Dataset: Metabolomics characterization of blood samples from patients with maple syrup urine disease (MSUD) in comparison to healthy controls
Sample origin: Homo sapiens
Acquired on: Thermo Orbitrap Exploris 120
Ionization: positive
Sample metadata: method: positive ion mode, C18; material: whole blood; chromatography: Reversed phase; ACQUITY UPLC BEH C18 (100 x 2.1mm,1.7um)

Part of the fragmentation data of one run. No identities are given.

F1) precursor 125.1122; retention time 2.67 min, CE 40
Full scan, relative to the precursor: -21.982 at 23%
84.0115 26
84.9600 334
97.0955 49
98.1010 33
98.9833 18
102.0218 37
102.9707 22
105.0671 38
106.0733 143
107.0793 139
108.0444 51
108.0850 26
125.1122 999

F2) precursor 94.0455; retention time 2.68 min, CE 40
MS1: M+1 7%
62.0243 401
63.0231 49
71.0296 999
72.0283 143
80.0348 40
82.0141 68

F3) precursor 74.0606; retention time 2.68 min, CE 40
56.0501 37
56.9655 24
57.0339 50
62.0243 199
62.5249 31
63.0230 26
71.0296 513
71.5306 109
72.0283 93
74.0605 999

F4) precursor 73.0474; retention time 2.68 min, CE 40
55.0183 43
55.0548 450
56.0500 82
61.0110 165
62.0243 420
62.9899 48
71.0296 999
71.5307 110
73.0473 756

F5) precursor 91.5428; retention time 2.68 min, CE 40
56.9653 69
65.0391 725
71.0296 76
72.9376 149
73.0472 999
74.0468 55
82.0138 120

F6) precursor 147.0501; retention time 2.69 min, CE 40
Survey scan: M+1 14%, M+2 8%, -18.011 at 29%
68.9826 95
85.9829 48
86.9936 133
91.0551 139
92.0581 106
105.0042 75
105.0708 53
118.0645 124
119.0684 999

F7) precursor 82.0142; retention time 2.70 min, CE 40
55.0547 177
62.0243 440
71.0295 999
82.0142 110

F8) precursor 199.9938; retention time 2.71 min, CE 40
118.0651 119
119.0728 123
154.0415 999
155.0447 65

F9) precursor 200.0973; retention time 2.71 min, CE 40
118.0651 112
119.0727 114
154.0415 999
155.0448 62

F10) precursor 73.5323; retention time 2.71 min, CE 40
55.0548 542
56.0501 127
56.0579 53
57.0340 48
61.0108 236
62.0241 325
62.9902 75
71.0296 999
71.5304 180
72.0282 127

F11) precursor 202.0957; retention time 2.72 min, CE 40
118.0651 125
119.0727 130
156.0384 999
157.0417 81

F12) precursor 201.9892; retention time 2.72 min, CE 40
118.0651 125
119.0727 127
155.0451 47
156.0385 999
157.0418 62

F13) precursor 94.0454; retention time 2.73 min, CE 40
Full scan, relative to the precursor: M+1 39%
62.0243 391
63.0228 41
67.0546 47
71.0295 999
72.0282 114
82.0141 74

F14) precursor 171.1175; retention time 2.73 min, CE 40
68.9825 76
69.9833 153
70.9802 161
83.0152 41
86.9930 113
87.9940 252
88.9904 236
105.0034 90
106.0045 195
107.0007 172
111.0112 56
112.0070 50
124.1059 161
125.1121 999
126.1153 68
129.0203 154
130.0163 125
148.0521 43
149.0481 47
171.1170 56

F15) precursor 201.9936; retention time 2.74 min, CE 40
118.0652 123
119.0728 128
156.0385 999
157.0419 66

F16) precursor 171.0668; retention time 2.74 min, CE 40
68.9824 92
69.9834 179
70.9802 160
83.0156 49
84.0120 48
86.9930 108
87.9940 304
88.9904 246
101.0262 50
105.0032 84
106.0046 194
107.0008 199
111.0095 54
112.0060 52
124.1060 181
125.1121 999
126.1154 67
129.0203 150
130.0167 144
148.0515 52
149.0494 48
171.0644 55

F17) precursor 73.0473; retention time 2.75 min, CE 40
55.0185 56
55.0548 497
56.0501 70
61.0110 222
62.0243 474
62.5249 69
62.9903 51
71.0295 999
71.5302 135
73.0473 841

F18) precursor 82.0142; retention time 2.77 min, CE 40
55.0548 145
62.0243 474
71.0295 999
82.0141 113

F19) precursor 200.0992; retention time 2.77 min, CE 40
118.0651 122
119.0728 124
154.0415 999
155.0447 78

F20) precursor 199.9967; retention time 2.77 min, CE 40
118.0651 118
119.0728 118
154.0415 999
155.0447 77

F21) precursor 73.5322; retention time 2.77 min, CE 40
55.0548 382
56.0502 75
57.0341 59
61.0110 166
62.0244 424
62.5252 53
62.9902 53
71.0296 999
71.5303 171
72.0285 127

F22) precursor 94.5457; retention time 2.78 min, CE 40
62.0243 390
63.0230 65
67.0546 43
71.0295 999
72.0282 183
80.0350 42
82.0142 71

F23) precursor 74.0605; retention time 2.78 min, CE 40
56.0500 36
56.9654 21
57.0342 62
62.0243 233
62.5252 35
63.0233 27
71.0295 514
71.5304 96
72.0283 92
74.0604 999

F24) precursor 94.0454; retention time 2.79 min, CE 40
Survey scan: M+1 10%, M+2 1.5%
62.0243 401
63.0231 52
71.0295 999
72.0283 132
80.0347 48
82.0142 72

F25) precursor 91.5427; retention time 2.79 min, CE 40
56.9653 97
65.0391 673
71.0294 99
72.9373 157
73.0473 999
74.0470 72
82.0141 170

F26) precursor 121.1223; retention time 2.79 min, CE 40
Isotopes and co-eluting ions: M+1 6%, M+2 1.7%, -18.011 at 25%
65.0388 328
79.0551 331
91.0547 321
93.0704 597
103.0549 345
104.0580 999

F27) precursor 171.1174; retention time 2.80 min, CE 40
68.9824 89
69.9834 192
70.9802 180
83.0155 49
84.0115 60
86.9930 149
87.9940 313
88.9904 284
101.0255 47
102.0220 47
105.0036 92
106.0043 250
107.0010 223
111.0101 51
112.0058 51
124.1059 165
125.1121 999
126.1144 61
129.0205 192
130.0165 161
148.0518 63
149.0475 63
171.1176 42

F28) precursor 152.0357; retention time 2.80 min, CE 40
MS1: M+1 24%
68.9827 146
69.9834 357
70.9801 372
82.0139 125
83.0152 394
84.0118 367
86.9934 106
87.9940 244
88.9905 198
100.0252 109
101.0257 393
102.0220 344
106.0043 79
107.0013 77
110.0092 44
110.0353 123
111.0099 385
112.0064 287
119.0359 45
120.0571 57
128.0201 157
129.0204 999
130.0167 847
136.0150 45
147.0316 62
148.0287 51

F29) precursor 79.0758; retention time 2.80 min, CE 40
51.0237 78
52.3097 59
53.0028 253
53.0392 999
53.3863 56
56.9654 185
60.9870 57
61.0110 159
63.9983 264
77.0391 192

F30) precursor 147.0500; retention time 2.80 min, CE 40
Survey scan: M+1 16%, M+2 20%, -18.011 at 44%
68.9825 620
86.9927 467
91.0540 633
105.0030 793
105.0688 411
118.0697 298
119.0683 999
119.0857 495

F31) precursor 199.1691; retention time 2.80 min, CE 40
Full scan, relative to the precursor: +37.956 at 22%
118.0651 136
119.0729 134
154.0415 999

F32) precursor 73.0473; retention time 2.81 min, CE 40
55.0547 335
56.0501 43
61.0110 120
62.0243 371
62.5249 50
71.0296 999
71.5301 123
73.0473 557

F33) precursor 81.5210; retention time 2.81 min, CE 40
62.0243 455
71.0295 999
79.0546 122

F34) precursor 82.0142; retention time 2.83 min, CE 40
55.0548 139
62.0243 470
71.0295 999
82.0141 112

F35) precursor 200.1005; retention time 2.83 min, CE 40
118.0651 112
119.0728 112
154.0415 999
155.0448 81

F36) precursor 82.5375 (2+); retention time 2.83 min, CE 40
55.0548 204
62.0243 499
62.5251 84
63.0229 70
71.0295 999
71.5302 180
72.0282 132
100.0247 102

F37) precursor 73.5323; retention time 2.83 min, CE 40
55.0548 301
56.0501 70
61.0110 131
62.0243 464
62.5251 61
71.0295 999
71.5302 187
72.0283 86

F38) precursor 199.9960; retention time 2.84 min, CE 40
118.0651 122
119.0728 126
154.0415 999
155.0448 75

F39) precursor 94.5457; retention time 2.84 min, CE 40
62.0244 444
63.0230 81
67.0547 46
71.0296 999
72.0283 185
82.0141 75

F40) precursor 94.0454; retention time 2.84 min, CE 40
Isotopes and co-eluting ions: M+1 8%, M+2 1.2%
62.0243 437
63.0231 57
71.0295 999
72.0282 120
80.0348 43
82.0143 74

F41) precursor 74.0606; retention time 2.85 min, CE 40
56.0500 46
56.9655 21
57.0342 45
62.0243 221
62.5251 36
63.0230 21
71.0296 503
71.5303 78
72.0283 74
74.0605 999

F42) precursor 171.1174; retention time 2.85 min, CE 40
68.9826 122
69.9834 269
70.9800 250
83.0152 70
84.0113 62
86.9931 186
87.9939 385
88.9903 361
101.0256 59
102.0221 59
105.0033 136
106.0043 321
106.0734 42
107.0007 290
111.0100 98
112.0067 86
124.1059 186
125.1120 999
126.1144 83
128.0196 53
129.0201 230
130.0168 219
148.0506 101
149.0477 77
171.1206 63

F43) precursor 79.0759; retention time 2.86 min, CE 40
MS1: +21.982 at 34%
51.0238 99
52.9973 52
53.0028 229
53.0392 999
54.0330 52
56.9654 189
61.0113 166
63.9983 230
70.9950 61
77.0394 186

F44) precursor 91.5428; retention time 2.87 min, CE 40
56.9652 101
65.0391 465
71.0293 110
72.9371 149
73.0473 999
74.0474 48
82.0145 249

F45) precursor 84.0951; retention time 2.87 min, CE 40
53.0025 44
56.0501 109
56.0579 64
63.0230 391
72.0282 999
81.0331 41

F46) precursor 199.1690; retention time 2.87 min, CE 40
118.0651 120
119.0728 119
154.0415 999

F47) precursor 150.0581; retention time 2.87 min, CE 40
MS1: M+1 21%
56.0499 41
68.9826 443
82.0141 486
86.9930 277
100.0245 410
105.0033 89
110.0087 439
118.0353 43
128.0190 999
146.0295 57

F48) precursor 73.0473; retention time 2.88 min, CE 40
55.0548 378
56.0501 65
61.0109 132
62.0243 405
62.9902 56
71.0295 999
71.5302 113
73.0473 615

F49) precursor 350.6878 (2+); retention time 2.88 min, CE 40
70.0656 999
72.0810 71
84.0448 57
84.0807 200
86.0969 331
103.0363 52
110.0709 54
120.0806 104
129.1017 164
130.0869 59
140.6790 53
147.1128 91
153.1004 83
211.2798 51
216.9428 59
226.1517 65
244.1656 436
245.1707 78
344.1257 152
457.2103 110

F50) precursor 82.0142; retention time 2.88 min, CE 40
55.0548 127
62.0243 491
71.0295 999
80.0346 43
82.0141 121

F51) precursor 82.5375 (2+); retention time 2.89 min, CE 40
55.0548 186
62.0243 480
62.5250 89
63.0229 53
71.0295 999
71.5301 191
72.0282 126
100.0245 112
